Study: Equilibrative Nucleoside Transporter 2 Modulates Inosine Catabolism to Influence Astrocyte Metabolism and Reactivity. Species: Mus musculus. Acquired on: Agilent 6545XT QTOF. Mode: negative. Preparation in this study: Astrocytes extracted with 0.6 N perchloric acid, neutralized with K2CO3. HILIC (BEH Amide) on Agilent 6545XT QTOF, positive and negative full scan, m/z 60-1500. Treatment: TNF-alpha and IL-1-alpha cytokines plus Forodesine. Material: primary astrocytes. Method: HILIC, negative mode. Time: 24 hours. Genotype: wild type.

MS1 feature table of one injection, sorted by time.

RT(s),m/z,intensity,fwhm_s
462,199.0,2.6e2,5
476,292.9,2.7e2,6
477,257.0,2.5e2,6
478,99.9,3.3e2,5
481,179.0,3.4e2,8
483,265.1,2.6e2,5
484,99.9,2.8e2,2
488,257.0,3.0e2,5
490,80.9,3.5e2,14
490,436.1,3.1e2,8
494,477.7,3.3e2,21
495,257.0,3.4e2,6
495,265.1,3.2e2,23
496,156.9,3.2e2,11
502,156.9,3.2e2,2
508,336.9,2.9e2,14
511,483.4,2.6e2,5
515,477.7,3.4e2,17
523,120.0,2.7e2,15
525,483.4,3.2e2,5
527,85.0,3.3e2,7
527,265.1,3.3e2,4
535,195.9,3.3e2,8
544,463.1,2.7e2,5
545,426.1,3.3e2,5
547,478.1,2.8e2,8
548,347.1,2.9e2,4
548,208.0,3.2e2,4
551,469.1,3.3e2,5
552,80.9,3.3e2,5
553,195.9,3.5e2,18
562,463.1,3.3e2,15
563,97.0,3.4e2,14
569,463.1,3.5e2,2
571,195.9,3.4e2,9
574,179.0,3.2e2,4
580,255.2,3.3e2,13
580,516.6,3.2e2,5
582,260.1,3.4e2,4
582,347.1,2.8e2,5
583,195.9,2.5e2,3
584,301.0,3.2e2,11
585,233.0,3.4e2,3
587,416.1,3.2e2,3
588,484.1,3.3e2,6
594,179.0,3.0e2,13
594,469.1,2.7e2,4
596,233.0,3.2e2,5
596,83.0,3.0e2,9
606,489.4,2.7e2,9
607,416.1,3.3e2,3
611,396.9,2.5e2,5
611,97.0,2.4e2,3
613,195.9,3.3e2,10
613,517.1,2.5e2,4
614,167.0,2.4e2,6
614,179.0,3.0e2,9
616,97.0,3.4e2,5
617,260.1,2.9e2,7
618,85.0,3.1e2,4
619,111.0,3.4e2,21
621,301.0,3.0e2,2
624,508.1,3.0e2,3
625,347.1,3.1e2,38
625,80.9,3.0e2,3
625,97.0,2.8e2,9
626,83.0,2.9e2,7
627,396.9,2.6e2,2
629,85.0,2.9e2,3
630,416.1,3.4e2,7
630,347.1,2.8e2,2
631,301.0,3.1e2,5
634,179.0,3.3e2,9
638,233.0,2.9e2,13
640,468.7,2.8e2,4
642,489.7,3.0e2,8
644,517.1,2.9e2,6
645,260.1,3.2e2,17
646,489.4,2.9e2,9
647,617.1,3.2e2,4
648,484.4,2.6e2,2
649,434.1,2.5e2,2
650,468.7,2.6e2,4
651,83.0,2.6e2,7
655,416.1,2.9e2,5
659,179.0,3.3e2,21
660,478.4,3.3e2,2
660,434.1,3.0e2,6
661,467.0,2.3e2,5
661,85.0,2.6e2,4
662,195.9,3.3e2,12
662,617.1,2.9e2,10
664,233.0,3.2e2,9
668,489.7,3.4e2,3
669,301.0,2.6e2,7
670,477.4,3.1e2,3
672,373.1,3.0e2,5
672,195.9,2.7e2,3
673,97.0,2.7e2,5
674,419.1,2.5e2,3
674,251.0,2.8e2,3
677,489.1,3.5e2,16
677,256.1,3.2e2,10
678,111.0,3.0e2,5
679,97.0,3.0e2,7
679,247.1,3.3e2,18
684,526.1,2.6e2,7
684,467.0,3.4e2,8
687,508.6,2.5e2,5
687,483.1,3.3e2,8
687,425.6,2.9e2,9
691,179.0,2.7e2,6
691,256.1,3.2e2,8
692,281.5,3.4e2,22
693,608.1,3.4e2,51
694,525.6,3.4e2,26
694,156.9,3.2e2,12
695,419.1,3.3e2,5
695,80.9,2.8e2,13
696,372.1,3.4e2,25
696,462.6,3.1e2,17
696,508.6,2.6e2,6
696,395.1,2.9e2,4
697,525.1,3.2e2,16
698,617.4,2.8e2,7
700,237.6,3.5e2,4
701,304.0,2.7e2,4
701,391.1,3.2e2,6
704,617.4,3.1e2,4
705,456.1,2.3e2,5
707,434.1,2.8e2,2
709,78.9,3.2e2,5
709,373.1,2.7e2,3
711,517.6,2.7e2,4
713,462.7,2.7e2,7
713,419.1,3.4e2,5
716,434.1,2.8e2,11
716,281.1,2.7e2,8
716,483.1,2.7e2,4
718,85.0,3.4e2,8
718,469.4,2.9e2,5
718,260.1,2.8e2,4
719,373.1,2.9e2,8
724,717.1,2.6e2,3
725,176.9,2.8e2,3
725,347.1,2.9e2,9
725,484.4,2.9e2,7
726,79.0,2.7e2,5
729,489.4,3.5e2,17
731,73.0,3.1e2,10
732,265.1,2.9e2,3
733,416.1,3.4e2,18
733,99.0,2.9e2,5
733,77.0,2.8e2,6
734,617.1,3.2e2,14
737,463.4,3.2e2,8
737,489.7,2.9e2,2
737,265.1,2.5e2,6
748,477.4,2.5e2,3
749,99.0,3.1e2,5
756,78.0,3.2e2,4
756,136.9,2.9e2,4
759,69.0,2.6e2,6
760,416.1,3.3e2,6
760,73.0,3.5e2,9
765,99.0,3.1e2,5
765,517.1,3.1e2,13
767,416.1,3.1e2,5
768,508.6,2.6e2,3
770,463.1,2.6e2,5
780,80.9,2.5e2,3
786,516.6,2.8e2,9
791,231.0,2.9e2,19
791,164.0,2.7e2,3
795,283.3,2.9e2,3
798,131.0,3.0e2,9
799,508.1,3.1e2,7
805,131.0,3.0e2,3
816,131.0,2.9e2,17
832,83.0,2.8e2,7
834,121.0,3.0e2,6
842,113.0,2.9e2,8
846,121.0,2.9e2,5
847,231.0,3.1e2,10
855,231.0,3.0e2,9
856,197.0,3.0e2,25
857,131.0,2.6e2,3
872,231.0,3.3e2,14
873,157.0,3.3e2,9
878,283.3,2.7e2,8
880,197.0,2.9e2,13
881,69.0,3.0e2,5
889,157.0,3.3e2,5
892,231.0,3.0e2,4
900,231.0,3.3e2,3
902,197.0,3.3e2,17
905,231.0,2.5e2,3
910,131.0,3.2e2,3
919,69.0,2.9e2,5
938,157.0,2.8e2,2
943,231.0,2.4e2,3
944,117.0,2.3e2,6
